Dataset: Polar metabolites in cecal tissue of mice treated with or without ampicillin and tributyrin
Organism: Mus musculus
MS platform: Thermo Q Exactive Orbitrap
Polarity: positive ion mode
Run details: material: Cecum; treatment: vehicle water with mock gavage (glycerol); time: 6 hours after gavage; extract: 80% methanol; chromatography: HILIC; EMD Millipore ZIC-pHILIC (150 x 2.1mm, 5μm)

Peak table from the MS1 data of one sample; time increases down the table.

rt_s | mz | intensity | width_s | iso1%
173 | 386.326 | 1.2e5 | 7 | -
173 | 156.102 | 1.2e5 | 27 | -
173 | 327.381 | 1.2e5 | 5 | -
173 | 142.123 | 1.2e5 | 9 | -
173 | 215.128 | 1.2e5 | 9 | -
173 | 348.274 | 1.2e5 | 7 | -
173 | 331.190 | 1.1e5 | 9 | -
173 | 201.112 | 1.1e5 | 9 | -
173 | 309.206 | 1.1e5 | 27 | -
173 | 87.044 | 1.0e5 | 18 | -
173 | 143.107 | 9.9e4 | 9 | -
173 | 180.102 | 9.9e4 | 7 | -
173 | 407.280 | 9.8e4 | 7 | -
173 | 321.197 | 9.7e4 | 7 | -
173 | 230.139 | 9.7e4 | 11 | -
173 | 211.133 | 9.4e4 | 39 | -
173 | 316.248 | 9.3e4 | 7 | -
173 | 306.181 | 9.1e4 | 9 | -
173 | 286.186 | 8.9e4 | 9 | -
173 | 270.134 | 8.8e4 | 7 | -
173 | 200.128 | 8.7e4 | 5 | -
173 | 231.123 | 8.4e4 | 7 | -
173 | 146.060 | 8.3e4 | 9 | -
173 | 216.123 | 8.3e4 | 9 | -
173 | 274.165 | 8.2e4 | 9 | -
173 | 344.243 | 8.0e4 | 27 | -
173 | 183.113 | 7.9e4 | 7 | -
173 | 260.149 | 7.5e4 | 9 | -
173 | 146.117 | 7.3e4 | 7 | -
173 | 218.139 | 6.8e4 | 9 | -
173 | 313.178 | 6.7e4 | 9 | -
173 | 232.154 | 6.4e4 | 12 | -
173 | 318.227 | 5.9e4 | 7 | -
173 | 327.216 | 5.9e4 | 7 | -
173 | 209.102 | 5.9e4 | 12 | -
173 | 111.080 | 5.7e4 | 7 | -
173 | 199.096 | 5.5e4 | 16 | -
173 | 205.107 | 4.0e4 | 7 | -
173 | 638.402 | 4.3e5 | 7 | -
173 | 605.550 | 4.0e5 | 32 | 36
